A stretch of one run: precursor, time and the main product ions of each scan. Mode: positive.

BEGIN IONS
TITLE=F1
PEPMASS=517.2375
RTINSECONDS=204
455.2173 103
341.1531 83
340.1522 382
313.1592 157
312.1566 999
230.1145 69
213.0885 69
184.1164 94
183.1131 886
116.0719 69
END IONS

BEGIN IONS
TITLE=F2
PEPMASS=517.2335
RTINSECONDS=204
455.2146 122
341.1569 92
340.1495 360
313.1588 177
312.1562 735
230.1138 155
227.1055 103
184.1156 139
183.1132 999
173.0903 93
END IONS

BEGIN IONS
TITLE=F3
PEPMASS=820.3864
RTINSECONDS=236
820.3846 388
671.3328 311
558.2547 652
541.2301 253
457.2043 310
345.1219 226
344.1212 999
229.0949 393
215.1404 309
187.1444 523
END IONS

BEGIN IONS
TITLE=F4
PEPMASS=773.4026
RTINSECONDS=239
773.4000 386
455.2874 178
357.1794 272
342.2035 999
319.1254 326
301.1160 161
229.1200 216
227.1763 238
201.1239 335
199.1809 309
END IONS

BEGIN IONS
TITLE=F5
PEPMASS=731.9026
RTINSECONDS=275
553.3333 76
397.2427 84
350.1747 148
264.1445 148
263.1413 999
215.1412 199
187.1440 149
157.0979 92
120.0797 72
86.0950 85
END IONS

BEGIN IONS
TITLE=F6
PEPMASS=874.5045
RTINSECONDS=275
874.5043 496
583.3826 372
484.3132 648
470.2942 222
466.3007 342
456.3173 408
371.2312 999
353.2185 314
270.1819 390
215.1402 268
END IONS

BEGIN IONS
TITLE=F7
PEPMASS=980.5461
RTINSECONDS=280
980.5428 390
544.3477 198
516.3538 135
438.2060 247
437.2040 999
431.2676 167
403.2732 90
318.1818 134
227.1745 83
199.1102 114
END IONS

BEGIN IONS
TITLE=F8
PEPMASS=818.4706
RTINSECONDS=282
818.4703 235
687.3756 176
427.2928 665
329.1866 325
328.2248 999
261.0916 234
243.1354 200
216.0980 232
215.1400 797
187.1449 295
END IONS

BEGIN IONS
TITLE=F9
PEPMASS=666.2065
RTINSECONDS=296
666.2076 842
649.2023 343
648.2015 891
646.1868 271
545.1212 999
531.1259 261
530.1235 399
529.1241 639
528.1212 890
525.1364 382
END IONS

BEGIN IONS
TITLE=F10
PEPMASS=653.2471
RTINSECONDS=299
653.2448 518
589.3025 252
530.1703 433
529.1690 999
528.1622 812
497.1982 285
496.1900 355
469.1671 191
465.2266 280
464.2198 264
END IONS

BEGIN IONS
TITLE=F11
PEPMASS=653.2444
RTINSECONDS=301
653.2419 574
589.2961 232
531.1682 207
530.1738 437
529.1691 999
528.1595 690
496.1919 297
469.1660 259
465.2279 230
464.2207 388
END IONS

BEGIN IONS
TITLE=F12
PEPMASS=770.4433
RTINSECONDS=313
739.4306 45
398.2465 66
327.2033 80
230.1576 145
229.1553 999
228.1361 57
214.1192 46
185.1275 103
157.1343 67
86.0951 53
END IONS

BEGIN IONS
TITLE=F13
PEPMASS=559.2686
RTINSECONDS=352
559.2678 999
557.2490 13
160.9473 9
143.9391 5
142.9383 178
END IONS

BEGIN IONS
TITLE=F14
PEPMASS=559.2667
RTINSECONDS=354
559.2682 999
164.9207 11
144.9334 9
142.9385 231
END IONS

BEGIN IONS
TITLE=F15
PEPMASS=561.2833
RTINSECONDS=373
561.2831 999
160.9494 11
144.9355 5
142.9390 145
END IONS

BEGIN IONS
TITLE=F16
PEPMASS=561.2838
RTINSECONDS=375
561.2836 999
160.9499 7
144.9359 8
142.9386 135
END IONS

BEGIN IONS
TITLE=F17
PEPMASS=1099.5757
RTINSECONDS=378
1099.5765 999
563.2819 50
562.2892 90
561.2841 309
437.1933 23
401.3388 19
END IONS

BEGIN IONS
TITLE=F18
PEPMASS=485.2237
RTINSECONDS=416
485.2250 325
483.3715 94
482.3577 212
394.1833 141
393.1784 999
198.9752 971
184.0726 233
125.0003 166
124.9390 70
104.1067 298
END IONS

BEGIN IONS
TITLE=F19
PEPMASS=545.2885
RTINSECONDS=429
545.2892 439
543.2669 33
144.9364 39
142.9392 999
END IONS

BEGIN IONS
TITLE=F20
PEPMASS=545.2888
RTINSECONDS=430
545.2886 683
543.2730 45
542.3376 48
144.9334 92
142.9384 999
END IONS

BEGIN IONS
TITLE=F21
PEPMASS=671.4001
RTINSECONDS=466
396.2368 35
349.2021 42
348.2011 233
347.1968 999
184.0740 294
END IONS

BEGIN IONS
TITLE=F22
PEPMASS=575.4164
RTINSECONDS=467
575.4109 999
536.2745 75
535.2708 396
489.2616 36
184.8894 24
END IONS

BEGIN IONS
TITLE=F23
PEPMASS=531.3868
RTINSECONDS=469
531.3874 999
437.2048 30
347.1951 63
END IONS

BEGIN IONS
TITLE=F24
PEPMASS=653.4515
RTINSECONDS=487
651.3696 132
446.3514 41
350.2150 232
349.2123 999
347.0988 51
END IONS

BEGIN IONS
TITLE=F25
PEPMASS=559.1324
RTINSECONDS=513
559.1317 999
358.0664 35
357.0692 43
301.2163 34
164.9203 38
END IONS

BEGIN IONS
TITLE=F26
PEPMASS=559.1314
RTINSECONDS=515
559.1315 999
346.7913 41
223.0682 49
185.8897 47
184.8904 77
END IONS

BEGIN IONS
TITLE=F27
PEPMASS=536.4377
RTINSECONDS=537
447.2233 698
256.2643 563
209.1307 626
195.0026 461
184.8904 999
161.1326 622
133.0997 525
121.1012 457
119.0863 830
93.0712 775
END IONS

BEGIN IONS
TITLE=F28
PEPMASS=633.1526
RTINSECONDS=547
633.1498 999
357.0703 39
355.0739 28
253.0761 20
184.8913 52
145.0509 48
END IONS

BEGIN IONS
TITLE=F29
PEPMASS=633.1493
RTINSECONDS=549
633.1502 999
357.0714 22
300.0693 27
284.8149 34
END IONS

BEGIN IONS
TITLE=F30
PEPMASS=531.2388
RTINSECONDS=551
531.2397 920
529.2230 999
485.2401 31
459.2510 58
458.2480 76
457.2359 83
456.2320 145
444.2358 30
441.2084 33
184.8907 90
END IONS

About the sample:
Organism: Kyphosus sandwicensis
Instrument: maXis
Preparation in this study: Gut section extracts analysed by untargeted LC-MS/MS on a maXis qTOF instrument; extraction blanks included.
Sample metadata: setting: farmed; material: gut (foregut or midgut); treatment: mixed Sargassum and Gracilaria diet
Data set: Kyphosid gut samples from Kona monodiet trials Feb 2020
